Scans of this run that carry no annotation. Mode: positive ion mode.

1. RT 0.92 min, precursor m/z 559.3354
very strong (> 70 %): 559.339. medium (10–30 %): 503.154. weak (≤ 10 %): 59.062	88.114	102.128	103.132	218.114	499.104	542.397	544.355.

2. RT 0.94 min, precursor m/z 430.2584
very strong (> 70 %): 430.257. strong (30–70 %): 133.064	251.128. medium (10–30 %): 88.113	385.203	413.193. weak (≤ 10 %): 119.085	120.090	279.127	395.196.

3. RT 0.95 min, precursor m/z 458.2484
very strong (> 70 %): 88.113. strong (30–70 %): 59.064	119.086	161.131	162.137	338.204	377.343	441.203	441.276	441.353.

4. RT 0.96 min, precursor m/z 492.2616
very strong (> 70 %): 492.265. medium (10–30 %): 88.113	475.297. weak (≤ 10 %): 104.106	184.073	307.108	363.174	419.231	447.233	475.233.

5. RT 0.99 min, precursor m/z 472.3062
very strong (> 70 %): 472.306. strong (30–70 %): 88.113. medium (10–30 %): 427.210. weak (≤ 10 %): 102.132	119.089	303.159	321.169	352.180	412.159	437.235.

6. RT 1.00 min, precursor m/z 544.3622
very strong (> 70 %): 88.114	184.072. medium (10–30 %): 526.322. weak (≤ 10 %): 102.131	104.107	185.076	186.078	438.206	457.283.

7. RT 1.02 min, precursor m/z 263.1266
very strong (> 70 %): 263.126. strong (30–70 %): 101.008	143.054	203.113. medium (10–30 %): 82.998	95.049	104.992	133.064	143.019	203.076.

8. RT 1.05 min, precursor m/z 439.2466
very strong (> 70 %): 119.085. strong (30–70 %): 261.112. medium (10–30 %): 88.111	133.063	214.958	305.128. weak (≤ 10 %): 111.044	300.233	319.001	350.296.

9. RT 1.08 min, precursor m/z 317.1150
very strong (> 70 %): 317.115. medium (10–30 %): 256.963	282.250. weak (≤ 10 %): 98.975	196.917	196.952	236.243	246.231	264.240	300.259.

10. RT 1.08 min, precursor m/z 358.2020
very strong (> 70 %): 341.091. strong (30–70 %): 358.200. medium (10–30 %): 173.130. weak (≤ 10 %): 119.083	149.022	152.064	247.049	256.963	313.141	341.221.

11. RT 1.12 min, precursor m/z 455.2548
very strong (> 70 %): 455.251. strong (30–70 %): 59.063. weak (≤ 10 %): 395.101	395.234.

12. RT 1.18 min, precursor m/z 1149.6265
very strong (> 70 %): 1149.622. medium (10–30 %): 582.292	606.291. weak (≤ 10 %): 523.217	542.318	547.219	558.287	566.322	1145.937.

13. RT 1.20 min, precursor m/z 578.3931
very strong (> 70 %): 520.339. medium (10–30 %): 184.073	578.391. weak (≤ 10 %): 502.329.

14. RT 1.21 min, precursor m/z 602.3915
very strong (> 70 %): 544.338. medium (10–30 %): 184.073	602.392. weak (≤ 10 %): 526.329.

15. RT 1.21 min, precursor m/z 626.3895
very strong (> 70 %): 568.337. medium (10–30 %): 184.074. weak (≤ 10 %): 104.108	550.325	566.310	626.390.

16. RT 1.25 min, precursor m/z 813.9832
very strong (> 70 %): 542.322. strong (30–70 %): 566.321	813.984. medium (10–30 %): 483.246	507.247. weak (≤ 10 %): 544.339.

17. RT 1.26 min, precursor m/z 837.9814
very strong (> 70 %): 566.321. strong (30–70 %): 590.320	837.985. medium (10–30 %): 507.247	542.320. weak (≤ 10 %): 104.109	483.246	531.246	582.305.

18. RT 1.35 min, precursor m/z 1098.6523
very strong (> 70 %): 1098.647. strong (30–70 %): 1040.669. medium (10–30 %): 566.318	1039.677	1085.644	1087.656. weak (≤ 10 %): 520.333	542.317	558.295	567.324.

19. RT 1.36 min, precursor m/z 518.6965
very strong (> 70 %): 459.245. strong (30–70 %): 313.273. medium (10–30 %): 146.982. weak (≤ 10 %): 86.098.

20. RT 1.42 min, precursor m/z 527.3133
very strong (> 70 %): 527.314. medium (10–30 %): 468.277. weak (≤ 10 %): 104.106	184.073	219.176	240.100	319.195	455.187	502.324	510.316.

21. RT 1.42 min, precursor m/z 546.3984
very strong (> 70 %): 184.073. strong (30–70 %): 528.343. medium (10–30 %): 104.107. weak (≤ 10 %): 124.999	529.373.

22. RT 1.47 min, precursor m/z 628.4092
very strong (> 70 %): 570.354. medium (10–30 %): 628.405. weak (≤ 10 %): 184.072	496.339	497.342	552.346.

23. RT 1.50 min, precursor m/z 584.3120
very strong (> 70 %): 497.343. strong (30–70 %): 584.312. medium (10–30 %): 184.073	496.339. weak (≤ 10 %): 104.107	421.232	479.331	525.237.

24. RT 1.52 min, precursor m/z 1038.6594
very strong (> 70 %): 1038.654. medium (10–30 %): 518.322	1013.653. weak (≤ 10 %): 459.250	496.341	519.322	542.323	543.324	568.336	1014.659.

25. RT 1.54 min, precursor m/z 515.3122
very strong (> 70 %): 515.313. medium (10–30 %): 478.328. weak (≤ 10 %): 104.107	162.946	313.275	419.184	431.189	475.214	478.261	485.776.

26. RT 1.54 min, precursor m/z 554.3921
very strong (> 70 %): 496.339. medium (10–30 %): 184.073	554.392. weak (≤ 10 %): 478.330.

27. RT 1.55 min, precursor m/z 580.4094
very strong (> 70 %): 522.351. strong (30–70 %): 184.073. weak (≤ 10 %): 496.339	497.342	518.321	550.296	563.328.

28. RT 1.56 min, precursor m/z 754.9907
very strong (> 70 %): 496.337	518.320. strong (30–70 %): 754.989. medium (10–30 %): 459.247. weak (≤ 10 %): 104.106	184.071	478.333.

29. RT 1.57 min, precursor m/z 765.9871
very strong (> 70 %): 518.321. medium (10–30 %): 459.248	765.984.

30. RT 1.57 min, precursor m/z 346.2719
very strong (> 70 %): 346.275. strong (30–70 %): 329.005. medium (10–30 %): 98.986	174.994. weak (≤ 10 %): 250.995	251.004	252.994	329.084	329.188	329.281.

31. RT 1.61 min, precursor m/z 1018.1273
very strong (> 70 %): 1018.131. medium (10–30 %): 496.339	522.354. weak (≤ 10 %): 104.107	184.073	478.330	504.340	504.359	510.352	625.459.

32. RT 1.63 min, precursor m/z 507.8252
very strong (> 70 %): 496.338	497.341	507.826. strong (30–70 %): 184.072	459.247. medium (10–30 %): 104.107	460.252	478.327	479.332. weak (≤ 10 %): 313.270.

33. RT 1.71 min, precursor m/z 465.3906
very strong (> 70 %): 465.392. medium (10–30 %): 59.063	235.146	315.156. weak (≤ 10 %): 102.126	209.071	220.123	259.019	313.145	331.145.

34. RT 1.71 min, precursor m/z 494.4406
very strong (> 70 %): 494.442. strong (30–70 %): 88.113. medium (10–30 %): 229.000	435.165	477.217. weak (≤ 10 %): 104.104	184.073	283.164	379.102	477.277.

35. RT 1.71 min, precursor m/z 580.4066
very strong (> 70 %): 522.356. medium (10–30 %): 184.072	580.410. weak (≤ 10 %): 504.345.

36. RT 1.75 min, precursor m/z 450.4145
very strong (> 70 %): 88.112	450.413. weak (≤ 10 %): 391.272	397.309	433.144	433.164	433.217	433.250.

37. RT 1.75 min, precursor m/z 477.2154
very strong (> 70 %): 435.167	477.216. strong (30–70 %): 229.001. medium (10–30 %): 165.030	183.041	379.106. weak (≤ 10 %): 117.009	147.021	417.162.

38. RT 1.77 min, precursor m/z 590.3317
very strong (> 70 %): 435.171	590.338. strong (30–70 %): 491.229. medium (10–30 %): 229.003. weak (≤ 10 %): 100.112	183.043	379.111	510.436	531.254	573.452.

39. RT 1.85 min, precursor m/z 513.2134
very strong (> 70 %): 457.152. strong (30–70 %): 513.214.

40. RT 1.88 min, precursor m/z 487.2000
very strong (> 70 %): 487.199. medium (10–30 %): 219.054. weak (≤ 10 %): 275.138	353.127	428.279.

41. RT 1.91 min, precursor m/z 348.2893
very strong (> 70 %): 235.148	348.293. strong (30–70 %): 220.125. medium (10–30 %): 98.985	113.063	252.997	254.991	313.132	331.001	331.142.

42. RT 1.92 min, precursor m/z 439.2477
very strong (> 70 %): 319.195	439.249. medium (10–30 %): 379.217. weak (≤ 10 %): 135.080	207.103	239.148	240.153	263.132	267.284	422.354.

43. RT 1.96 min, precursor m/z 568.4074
very strong (> 70 %): 510.355. medium (10–30 %): 184.074	568.405. weak (≤ 10 %): 492.343.

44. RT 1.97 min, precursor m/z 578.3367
very strong (> 70 %): 578.334. medium (10–30 %): 88.112	533.284. weak (≤ 10 %): 119.084	184.073	435.168	496.751	520.338	548.304	561.268.

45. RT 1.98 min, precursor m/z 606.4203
very strong (> 70 %): 548.369. medium (10–30 %): 606.423. weak (≤ 10 %): 184.073	530.356.

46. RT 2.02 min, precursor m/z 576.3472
very strong (> 70 %): 531.275. strong (30–70 %): 88.114	119.086. medium (10–30 %): 133.066	263.129	397.202. weak (≤ 10 %): 235.149	307.118	411.181.

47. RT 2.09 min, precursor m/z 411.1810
very strong (> 70 %): 411.180. strong (30–70 %): 133.065	310.172. medium (10–30 %): 59.063	133.083	296.179. weak (≤ 10 %): 89.061	105.069	351.215	352.313.

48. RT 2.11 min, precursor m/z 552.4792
very strong (> 70 %): 455.136	511.198. strong (30–70 %): 535.285. medium (10–30 %): 295.193. weak (≤ 10 %): 119.085	120.088	296.199.

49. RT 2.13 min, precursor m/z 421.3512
very strong (> 70 %): 421.347. strong (30–70 %): 239.147	361.220. medium (10–30 %): 89.061	133.085	361.242. weak (≤ 10 %): 88.113	177.112	326.040	338.188.

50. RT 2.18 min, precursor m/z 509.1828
very strong (> 70 %): 492.221. strong (30–70 %): 379.099	380.099	453.128. medium (10–30 %): 104.107	105.111	223.051	323.038	397.065	435.165.

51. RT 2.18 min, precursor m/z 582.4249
very strong (> 70 %): 524.370. strong (30–70 %): 184.072. medium (10–30 %): 582.424. weak (≤ 10 %): 506.358.

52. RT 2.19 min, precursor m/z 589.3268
very strong (> 70 %): 589.324. strong (30–70 %): 59.063. weak (≤ 10 %): 531.273	587.444.

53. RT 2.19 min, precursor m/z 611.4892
very strong (> 70 %): 295.194	551.435. strong (30–70 %): 524.367. medium (10–30 %): 184.072. weak (≤ 10 %): 355.217	553.256.

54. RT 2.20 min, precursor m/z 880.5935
very strong (> 70 %): 531.273. strong (30–70 %): 548.298. medium (10–30 %): 820.560	880.591. weak (≤ 10 %): 119.086	151.095	333.298	350.326	411.181	546.351.

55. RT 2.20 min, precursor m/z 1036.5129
very strong (> 70 %): 531.273. strong (30–70 %): 548.298	1036.503. weak (≤ 10 %): 119.086	397.202	411.184	546.354	547.356.

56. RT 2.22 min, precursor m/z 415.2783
very strong (> 70 %): 295.194. medium (10–30 %): 355.216	415.281. weak (≤ 10 %): 355.252.

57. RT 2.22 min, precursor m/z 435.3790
very strong (> 70 %): 435.377. medium (10–30 %): 59.063. weak (≤ 10 %): 102.126	183.040	229.002	324.234	352.196	377.202	379.104	417.337.

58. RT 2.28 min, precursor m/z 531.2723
very strong (> 70 %): 531.273. strong (30–70 %): 119.086. medium (10–30 %): 472.308. weak (≤ 10 %): 133.064	235.147	263.128	307.116	397.200	411.181	471.304.

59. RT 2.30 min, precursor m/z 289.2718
very strong (> 70 %): 107.072. strong (30–70 %): 89.058. medium (10–30 %): 191.182	204.158	257.229	289.276. weak (≤ 10 %): 71.087	88.116.

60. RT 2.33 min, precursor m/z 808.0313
very strong (> 70 %): 546.352. strong (30–70 %): 808.029. medium (10–30 %): 487.278.

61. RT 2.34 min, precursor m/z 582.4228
very strong (> 70 %): 524.369. medium (10–30 %): 184.073	582.422. weak (≤ 10 %): 506.359.

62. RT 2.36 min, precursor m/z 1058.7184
very strong (> 70 %): 1058.717. strong (30–70 %): 1047.733. medium (10–30 %): 524.370. weak (≤ 10 %): 546.351.

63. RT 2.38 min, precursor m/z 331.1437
very strong (> 70 %): 220.124	331.145. strong (30–70 %): 235.147. medium (10–30 %): 205.101. weak (≤ 10 %): 98.985	149.023	150.027	236.123	251.143	314.145.

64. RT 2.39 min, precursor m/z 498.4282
very strong (> 70 %): 498.425. medium (10–30 %): 283.177	284.178	285.180	481.400. weak (≤ 10 %): 89.061	133.085	134.089	177.112	372.970.

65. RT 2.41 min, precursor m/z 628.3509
very strong (> 70 %): 546.350	628.353. strong (30–70 %): 487.278. medium (10–30 %): 415.253	465.234	568.333	611.473. weak (≤ 10 %): 104.107	133.087	177.112.

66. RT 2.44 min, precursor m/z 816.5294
very strong (> 70 %): 546.352	562.330. medium (10–30 %): 487.274	503.247	547.351	563.328	816.539. weak (≤ 10 %): 488.284	524.367	533.796.

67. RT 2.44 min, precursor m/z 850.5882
very strong (> 70 %): 850.588. strong (30–70 %): 546.351. medium (10–30 %): 465.234	487.278. weak (≤ 10 %): 568.335.

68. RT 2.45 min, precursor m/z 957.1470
very strong (> 70 %): 957.144. strong (30–70 %): 546.349. medium (10–30 %): 816.016. weak (≤ 10 %): 104.108	487.279	547.360	562.323	901.430	901.473.

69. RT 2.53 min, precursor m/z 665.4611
very strong (> 70 %): 665.460. medium (10–30 %): 100.112	446.158	637.300. weak (≤ 10 %): 184.073	219.175	447.160	525.175	581.249	605.308.

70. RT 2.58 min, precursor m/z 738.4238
very strong (> 70 %): 738.420. medium (10–30 %): 102.129	637.304. weak (≤ 10 %): 100.113	101.115	102.092	581.242	659.286.

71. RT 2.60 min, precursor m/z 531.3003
very strong (> 70 %): 119.086. medium (10–30 %): 133.065	263.128	307.117	397.201	411.181. weak (≤ 10 %): 235.148	243.101.

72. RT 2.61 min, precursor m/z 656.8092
very strong (> 70 %): 637.305	639.310. strong (30–70 %): 581.242	583.248	656.807. medium (10–30 %): 654.331. weak (≤ 10 %): 525.180	527.184	582.243	640.315.

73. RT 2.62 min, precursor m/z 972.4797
very strong (> 70 %): 637.304. strong (30–70 %): 654.331. medium (10–30 %): 581.243	972.478.

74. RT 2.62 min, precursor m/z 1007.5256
very strong (> 70 %): 637.305	724.406. strong (30–70 %): 1007.521. medium (10–30 %): 369.297	370.299	581.240	654.332	947.514. weak (≤ 10 %): 88.114	371.305.

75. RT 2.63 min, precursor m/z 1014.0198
very strong (> 70 %): 637.302	736.405. strong (30–70 %): 638.309	737.410	975.433	1014.017. medium (10–30 %): 654.328. weak (≤ 10 %): 581.239	655.333	974.934.

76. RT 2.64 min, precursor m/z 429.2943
very strong (> 70 %): 309.209. medium (10–30 %): 369.232. weak (≤ 10 %): 295.193	369.262.

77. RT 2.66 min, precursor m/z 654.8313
very strong (> 70 %): 637.303. strong (30–70 %): 581.241	638.309. medium (10–30 %): 525.179	582.246. weak (≤ 10 %): 337.023	393.086	469.117	654.830.

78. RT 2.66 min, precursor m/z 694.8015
very strong (> 70 %): 637.305	694.798. strong (30–70 %): 581.241	656.272	686.283. medium (10–30 %): 59.063	525.182	579.533. weak (≤ 10 %): 654.329	658.255.

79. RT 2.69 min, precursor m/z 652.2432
very strong (> 70 %): 635.289. weak (≤ 10 %): 184.074	579.228.

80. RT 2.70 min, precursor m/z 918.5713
very strong (> 70 %): 637.301	918.575. medium (10–30 %): 581.240. weak (≤ 10 %): 282.277	525.182.

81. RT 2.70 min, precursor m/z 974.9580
very strong (> 70 %): 637.304	659.287. strong (30–70 %): 974.953. medium (10–30 %): 581.246	638.302	654.328. weak (≤ 10 %): 640.316	966.421	971.819.

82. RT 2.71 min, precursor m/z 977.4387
very strong (> 70 %): 659.288	977.427. weak (≤ 10 %): 341.225	341.246	637.309	660.290	675.261	675.285	946.303.

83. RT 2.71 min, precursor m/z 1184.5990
very strong (> 70 %): 531.274. strong (30–70 %): 1184.598. medium (10–30 %): 637.304. weak (≤ 10 %): 397.201	548.299	654.330.

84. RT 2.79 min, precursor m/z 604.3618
very strong (> 70 %): 604.363. medium (10–30 %): 74.098	531.274. weak (≤ 10 %): 119.086	263.126	397.199	411.194	487.285	517.289	546.354.

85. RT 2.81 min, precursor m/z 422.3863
very strong (> 70 %): 319.284. strong (30–70 %): 405.357	422.383. medium (10–30 %): 88.112	151.093. weak (≤ 10 %): 89.058	133.085	133.092	149.025	405.273.

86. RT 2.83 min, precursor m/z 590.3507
very strong (> 70 %): 59.063	531.273. medium (10–30 %): 119.086	397.201. weak (≤ 10 %): 60.066	133.064	263.128	411.177	532.281	588.454.

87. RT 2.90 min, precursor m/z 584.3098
very strong (> 70 %): 539.254	584.313. medium (10–30 %): 159.080. weak (≤ 10 %): 107.049	175.017	231.077	253.123	371.228	483.193.

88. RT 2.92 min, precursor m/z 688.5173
very strong (> 70 %): 688.517. medium (10–30 %): 503.302. weak (≤ 10 %): 133.085	177.114	184.071	221.142	554.271	671.362	671.455	671.504.

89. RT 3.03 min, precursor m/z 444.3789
very strong (> 70 %): 444.378. strong (30–70 %): 59.063	324.227. medium (10–30 %): 323.227	384.253. weak (≤ 10 %): 100.111	310.215	311.291	384.203	427.307.

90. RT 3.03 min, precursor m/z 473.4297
very strong (> 70 %): 473.431. strong (30–70 %): 88.113. medium (10–30 %): 59.063	413.274. weak (≤ 10 %): 413.249	415.281.

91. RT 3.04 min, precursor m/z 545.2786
very strong (> 70 %): 435.168. strong (30–70 %): 229.002	545.281. medium (10–30 %): 183.042	379.106. weak (≤ 10 %): 165.029.

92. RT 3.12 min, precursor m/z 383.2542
very strong (> 70 %): 323.225. strong (30–70 %): 383.255.

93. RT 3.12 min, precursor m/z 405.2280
very strong (> 70 %): 405.227. weak (≤ 10 %): 59.063	84.079	149.135	253.260	322.180	323.221	327.273	327.289	345.218.

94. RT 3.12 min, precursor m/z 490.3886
very strong (> 70 %): 490.384. strong (30–70 %): 100.113. weak (≤ 10 %): 83.088	309.250	310.250	370.280	370.303	391.290	455.341	455.375.

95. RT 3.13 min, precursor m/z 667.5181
very strong (> 70 %): 667.518. medium (10–30 %): 309.210	323.226	607.495. weak (≤ 10 %): 383.247.

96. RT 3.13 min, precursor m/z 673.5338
very strong (> 70 %): 329.242. strong (30–70 %): 673.534. medium (10–30 %): 367.280. weak (≤ 10 %): 389.262	613.499.

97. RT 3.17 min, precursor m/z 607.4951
very strong (> 70 %): 323.225	607.495.

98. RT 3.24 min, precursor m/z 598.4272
very strong (> 70 %): 219.174	220.178. medium (10–30 %): 581.376.

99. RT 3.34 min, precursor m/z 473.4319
very strong (> 70 %): 413.265. strong (30–70 %): 88.113	473.431. medium (10–30 %): 59.063. weak (≤ 10 %): 301.141	353.233.

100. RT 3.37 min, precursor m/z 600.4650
very strong (> 70 %): 177.091	415.247	541.328. medium (10–30 %): 133.086	583.449. weak (≤ 10 %): 89.061	104.108	133.064	371.224	583.365.

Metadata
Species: Rattus norvegicus
Run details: method: RP LC-QTOF; treatment: untrained control; time: 14 week of age; material: plasma; strain: high capacity runner (HCR); sex: Male
Study: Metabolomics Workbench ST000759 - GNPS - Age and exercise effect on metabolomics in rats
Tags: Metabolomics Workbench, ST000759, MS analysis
